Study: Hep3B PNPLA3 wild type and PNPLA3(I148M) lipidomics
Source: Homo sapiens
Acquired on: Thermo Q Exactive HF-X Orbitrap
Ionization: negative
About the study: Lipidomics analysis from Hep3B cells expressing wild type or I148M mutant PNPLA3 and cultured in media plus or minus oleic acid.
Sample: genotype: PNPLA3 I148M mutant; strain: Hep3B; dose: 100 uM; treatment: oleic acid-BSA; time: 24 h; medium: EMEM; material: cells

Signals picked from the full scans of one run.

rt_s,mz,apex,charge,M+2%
719,702.509,2.9e6,1,11
721,764.524,2.5e7,1,-
721,816.577,8.8e6,1,15
721,832.511,9.1e5,1,-
721,955.553,4.1e5,1,-
722,887.566,1.4e7,1,16
723,911.566,7.9e5,1,-
725,766.539,2.2e7,1,13
725,840.577,7.3e5,1,-
727,728.524,7.2e6,1,12
727,722.514,2.3e6,1,11
727,835.531,4.7e5,-,-
730,582.510,4.3e7,1,9
731,650.498,1.9e7,1,9
731,752.524,1.5e7,1,12
731,536.505,3.6e6,1,8
731,778.539,2.7e6,1,13
731,572.482,1.9e6,1,27
731,599.501,1.1e6,1,10
731,820.511,6.4e5,1,14
731,668.548,4.3e5,1,13
732,748.530,3.0e6,1,-
734,774.529,1.4e6,1,-
736,899.566,1.4e6,1,20
736,812.545,8.3e6,1,14
736,836.544,1.4e6,1,-
739,248.960,2.8e6,1,-
740,761.536,7.1e5,1,11
744,754.540,7.9e5,1,15
745,813.597,1.7e6,1,13
745,793.629,6.8e5,1,15
745,687.497,6.4e5,1,-
745,842.593,7.0e5,-,-
745,838.597,5.8e5,1,9
746,904.607,1.4e6,1,-
746,676.514,1.1e6,1,10
746,715.575,1.0e6,1,11
746,843.590,9.5e5,1,-
746,713.513,6.0e5,-,-
747,775.598,1.7e7,1,13
747,878.592,4.6e6,1,-
748,880.607,4.2e6,1,14
749,778.561,1.2e8,1,12
749,718.540,2.9e6,1,11
749,846.549,2.3e6,1,12
749,1512.120,1.7e6,1,55
749,913.581,1.5e6,1,22
750,740.524,3.1e6,-,-
750,608.526,2.6e6,1,-
750,1535.175,5.6e5,1,-
751,1538.137,5.3e6,1,49
751,907.625,7.3e5,-,-
752,797.970,1.0e6,-,-
752,811.265,1.0e6,-,-
752,214.407,7.0e5,-,-
752,798.960,4.8e5,-,-
752,812.281,4.7e5,-,-
752,804.741,5.5e5,1,-
753,872.563,5.1e6,1,15
753,887.566,3.5e6,1,-
753,793.557,1.7e6,-,-
753,906.623,1.3e6,-,-
753,201.144,8.2e5,-,-
753,934.536,7.0e5,-,-
754,804.577,4.2e8,1,14
754,1564.153,1.7e7,1,55
754,806.015,8.0e5,-,-
754,821.568,5.2e5,-,-
755,744.555,9.4e6,1,13
755,816.555,6.7e6,1,-
755,804.138,1.1e6,3,-
755,201.150,7.6e5,-,-
755,794.551,7.6e5,1,39
755,1632.140,5.3e5,1,-
755,201.395,4.8e5,-,-
756,804.156,1.5e6,-,-
757,805.019,7.1e5,-,-
758,1550.117,2.0e6,1,38
758,790.540,3.7e7,1,15
759,1576.131,1.1e6,1,55
760,1590.168,9.2e6,1,52
760,823.665,7.1e5,-,-
760,886.610,6.9e5,-,-
760,837.607,6.7e5,-,-
760,772.593,5.2e5,-,-
760,830.446,4.3e5,-,-
761,690.508,1.8e6,1,-
762,770.571,4.8e6,1,-
762,831.503,8.4e5,-,-
762,831.031,8.2e5,-,-
762,830.135,5.9e5,-,-
762,207.654,4.4e5,-,-
762,1658.158,4.4e5,1,-
763,830.592,2.5e8,1,14
763,1616.184,6.4e6,1,51
763,830.153,8.8e5,1,-
763,937.611,7.0e5,1,-
763,207.648,4.7e5,-,-
765,889.582,1.8e6,1,18
765,830.500,1.6e6,-,-
765,838.561,1.1e6,1,-
766,898.580,3.9e6,1,-
766,830.518,1.4e6,-,-
766,801.613,1.3e6,1,12
766,772.576,7.2e5,-,-
766,831.048,7.1e5,-,-
766,960.551,5.4e5,-,-
767,818.571,2.7e6,1,20
767,813.547,4.7e5,-,-
768,863.566,7.4e6,1,15
768,963.628,6.1e5,1,-
768,584.526,5.2e5,1,-
768,792.578,4.4e5,-,-
769,716.524,8.3e7,1,11
769,1502.117,3.2e6,1,53
769,1476.100,1.1e6,1,37
769,748.529,7.3e5,-,-
769,1434.055,5.9e5,1,44
770,784.512,1.4e6,1,-
770,754.540,5.4e5,-,-
771,880.607,1.9e6,1,-
771,1460.070,1.4e6,1,54
773,901.582,5.5e5,1,-
773,860.592,4.7e5,1,-
774,1528.132,3.8e6,1,49
774,1596.119,4.2e5,1,-
775,742.540,3.3e8,1,12
775,1486.085,8.6e6,1,40
775,854.592,6.7e6,1,-
775,810.527,5.3e6,1,16
775,872.498,9.0e5,1,-
775,214.405,6.9e5,-,-
775,856.527,4.2e5,1,-
776,762.530,1.4e6,1,12
776,742.186,8.0e5,-,-
776,1508.069,4.8e5,1,-
777,742.898,8.9e5,1,-
777,742.664,4.3e5,-,-
777,736.680,6.9e5,-,-
777,748.469,6.5e5,-,-
778,1510.085,3.1e6,1,46
779,792.555,2.2e7,1,14
780,1027.866,4.4e6,1,32
780,814.561,2.0e6,1,19
780,581.527,7.0e5,-,-
780,889.583,6.0e5,1,-
781,749.534,2.0e6,1,12
781,1552.132,1.6e6,1,57
781,725.642,9.6e5,-,-
781,1095.853,8.1e5,1,-
781,1560.101,6.7e5,1,52
782,766.540,2.8e8,1,13
782,1526.117,1.0e6,1,-
782,896.497,8.3e5,-,-
782,880.527,5.2e5,1,-
783,788.545,1.5e7,1,-
783,1534.085,6.8e6,1,51
783,1007.898,1.1e6,1,27
783,766.948,8.2e5,-,-
784,834.527,5.0e6,1,16
784,818.568,1.2e6,1,-
784,1556.077,9.5e5,1,62
784,760.396,5.9e5,-,-
784,772.759,5.7e5,-,-
784,596.526,1.2e6,1,-
784,897.502,4.9e5,-,-
785,726.646,4.6e5,-,-
786,801.565,8.2e5,1,28
786,584.526,7.3e5,1,-
786,915.596,4.9e5,1,-
788,777.613,4.8e5,1,-
789,775.550,7.8e6,1,15
789,860.543,5.3e5,1,22
791,856.607,3.2e6,1,15
791,899.583,4.9e5,-,-
797,742.540,3.1e7,1,12
797,810.528,1.7e6,1,-
797,730.540,1.5e6,1,-
799,1480.890,4.1e5,1,34
800,801.574,9.8e5,-,-
803,889.582,5.7e6,1,16
804,813.598,1.7e6,1,12
804,797.604,9.3e5,1,15
804,793.629,6.8e5,-,-
805,1277.810,7.2e5,1,37
806,774.545,3.1e6,-,-
806,754.540,1.4e6,1,-
808,1150.748,6.1e5,1,27
809,789.614,5.0e5,1,20
810,780.556,8.5e5,1,12
812,792.578,1.8e6,1,-
814,1124.732,8.4e5,1,24
815,762.566,6.3e5,-,-
818,794.571,2.5e6,1,14
818,756.556,2.9e6,1,15
818,844.608,2.1e6,1,16
819,818.593,6.6e6,1,-
819,792.556,3.1e6,1,-
819,700.529,1.2e6,1,12
820,730.540,6.5e6,1,12
820,882.624,7.6e5,1,19
821,768.556,2.4e7,1,14
821,836.543,1.3e6,1,-
821,1176.763,9.6e5,1,28
821,788.583,5.7e5,-,-
825,726.545,7.2e5,1,14
827,248.960,5.3e6,1,-
828,820.597,1.0e6,1,12
828,1261.815,5.0e5,1,32
831,750.545,2.8e6,1,13
832,888.624,1.7e6,1,21
833,1014.710,5.5e5,1,23
834,780.556,2.4e6,1,15
834,1150.747,9.0e5,1,22
835,610.542,6.2e6,1,10
835,678.529,4.6e6,1,10
835,776.561,6.0e5,1,-
835,564.536,4.6e5,1,7
837,764.582,5.0e5,-,-
840,1050.678,5.2e5,1,26
842,1235.800,6.6e5,1,29
843,790.597,1.4e6,1,-
844,226.978,4.1e5,1,-
845,862.609,5.7e5,1,37
848,794.571,7.2e6,1,15
848,862.559,5.0e5,1,13
849,662.574,4.1e5,1,10
850,844.585,1.5e6,1,-
851,768.556,1.2e7,1,-
851,836.543,7.5e5,1,-
851,891.597,6.1e5,1,19
853,1164.763,4.4e5,1,28
854,829.645,3.7e6,1,15
855,704.545,1.0e6,1,12
856,636.558,1.8e6,1,11
857,803.629,4.6e6,1,13
857,756.555,5.0e5,1,-
858,900.595,1.7e6,1,17
860,818.572,4.2e5,1,-
861,820.587,3.9e6,1,-
861,806.592,9.0e6,1,14
861,718.540,2.3e6,1,10
861,874.579,4.6e5,1,-
862,926.611,1.3e6,1,19
862,800.627,5.2e5,1,16
864,858.623,2.8e7,1,16
864,855.660,9.7e6,1,17
864,838.559,1.4e6,1,13
864,923.647,5.2e5,1,18
864,798.605,5.1e5,-,-
864,795.638,5.1e5,1,-
865,770.571,3.5e7,1,13
866,888.624,1.3e6,1,22
866,1558.178,6.7e5,-,-
867,832.608,3.5e7,1,14
867,1516.131,4.3e5,1,41
869,812.543,3.1e6,1,12
869,852.658,8.6e5,1,24
869,1559.181,5.3e5,-,-
869,874.513,5.2e5,1,19
870,744.556,7.5e7,1,12
870,1532.163,8.7e5,1,41
870,816.577,8.3e5,1,-
870,1490.115,7.5e5,1,41
870,880.530,5.3e5,1,-
871,609.558,1.3e6,1,11
871,842.592,1.1e6,1,-
872,820.587,6.9e6,1,16
872,1381.857,1.6e6,1,33
872,782.571,6.8e5,1,-
876,1194.774,1.6e6,1,28
878,846.601,6.3e5,1,19
879,677.545,8.4e5,1,11
882,829.645,4.2e6,1,16
883,794.571,4.2e6,1,-
883,826.642,6.7e5,1,15
885,1355.841,9.1e5,1,35
889,1032.721,4.5e5,1,24
896,813.598,1.5e6,1,14
896,793.630,6.9e5,1,-
897,1178.779,8.5e6,1,28
897,1246.765,9.4e5,1,31
897,797.603,8.4e5,-,-
903,770.571,2.9e6,1,-
904,843.660,2.7e6,1,15
905,802.577,1.0e6,1,-
908,1279.825,6.6e5,1,28
911,1152.763,4.5e6,1,27
911,639.521,3.9e6,1,10
911,725.642,7.5e5,-,-
911,293.176,7.0e5,-,-
911,1220.750,5.9e5,1,26
911,1027.866,4.9e5,1,-
911,683.528,4.8e5,1,8
911,453.431,4.6e5,1,-
914,665.537,1.3e7,1,11
914,729.616,1.5e6,1,15
914,242.943,8.0e5,-,-
914,467.447,6.8e5,-,-
914,481.463,6.7e5,1,8
914,310.931,5.7e5,-,-
914,378.918,5.3e5,-,-
915,248.960,1.7e7,1,1
915,745.611,2.8e6,1,14
915,709.544,8.5e5,1,10
915,384.935,7.0e5,1,-
915,1286.074,6.0e5,1,38
915,316.948,6.6e5,1,-
916,1016.726,9.0e5,1,25
916,796.587,7.2e5,-,-
916,689.537,7.0e5,1,11
916,758.571,6.5e5,1,12
920,822.603,8.7e5,1,15
920,728.561,6.8e5,1,10
921,870.669,8.0e5,1,15
922,817.646,9.9e5,1,-
928,778.576,1.6e6,1,15
929,1178.779,1.0e6,1,52
929,990.711,7.1e5,1,22
930,1263.831,7.3e5,1,32
931,732.577,3.4e6,1,12
931,664.589,2.9e6,1,12
933,890.640,1.5e6,1,31
934,226.978,5.5e5,-,-
935,706.561,2.2e6,1,10
936,638.573,2.2e6,1,10
938,843.661,1.7e6,1,20
939,872.617,4.9e5,1,18
940,680.576,8.5e5,1,43
940,707.595,7.1e5,1,19
940,1016.725,6.7e5,1,22
940,1052.693,4.9e5,1,29
941,690.605,3.2e7,1,12
941,758.592,1.7e7,1,13
941,644.598,1.7e6,1,10
943,854.673,7.1e6,1,18
943,713.621,1.4e6,1,14
943,808.667,4.8e5,1,-
944,857.676,4.8e7,1,16
944,925.663,3.9e6,1,17
944,638.573,3.8e6,1,11
944,745.611,2.2e6,1,16
944,797.656,1.9e6,1,14
944,922.661,1.3e6,1,14
944,729.616,1.3e6,1,-
944,725.642,1.1e6,1,11
944,793.629,9.7e5,-,-
944,993.651,8.0e5,1,19
944,1670.353,5.4e5,1,-
944,1027.867,4.4e5,1,-
945,706.561,2.4e6,1,13
945,781.608,7.6e5,1,16
945,987.633,5.5e5,1,22
947,813.598,2.2e6,1,16
947,797.603,1.1e6,-,-
947,794.633,5.7e5,-,-
950,798.603,6.5e6,1,14
950,772.587,4.8e6,1,13
950,866.590,4.3e5,1,-
953,1166.778,1.2e6,1,29
953,846.601,4.9e5,1,-
953,618.583,4.2e5,1,14
954,664.589,8.3e6,1,12
954,732.577,5.1e6,1,12
955,828.658,3.2e6,1,18
955,896.645,5.7e5,1,17
956,861.642,7.1e5,1,-
958,848.617,2.1e6,1,15
960,860.639,1.4e6,-,-
961,831.660,1.1e7,1,15
961,886.655,1.3e6,1,16
961,899.648,1.0e6,1,17
961,883.692,4.8e5,-,-
963,771.637,4.5e5,-,-
967,705.577,5.6e5,1,-
968,1383.872,1.7e6,1,38
968,637.589,5.9e5,1,12
969,678.604,4.3e6,1,11
969,746.591,4.2e6,1,12
971,822.602,3.3e6,1,19
971,854.673,1.1e6,1,22
971,1196.789,9.8e5,1,29
973,1206.810,4.6e5,1,27
975,772.585,7.9e5,-,-
978,859.688,2.4e6,1,11
980,652.589,9.4e5,1,9
980,720.577,8.9e5,1,12
988,746.615,5.8e5,-,-
989,1180.794,5.9e6,1,27
989,1248.781,9.0e5,1,30
989,293.176,4.1e5,1,-
989,871.692,4.5e5,-,-
990,692.620,8.6e5,1,14
992,678.605,2.6e6,1,14
992,842.673,1.1e6,1,17
993,746.589,8.4e5,1,18
999,756.592,5.4e5,1,13
1002,692.620,4.4e7,1,13
1002,760.608,2.3e7,1,12
1002,682.592,2.6e6,1,35
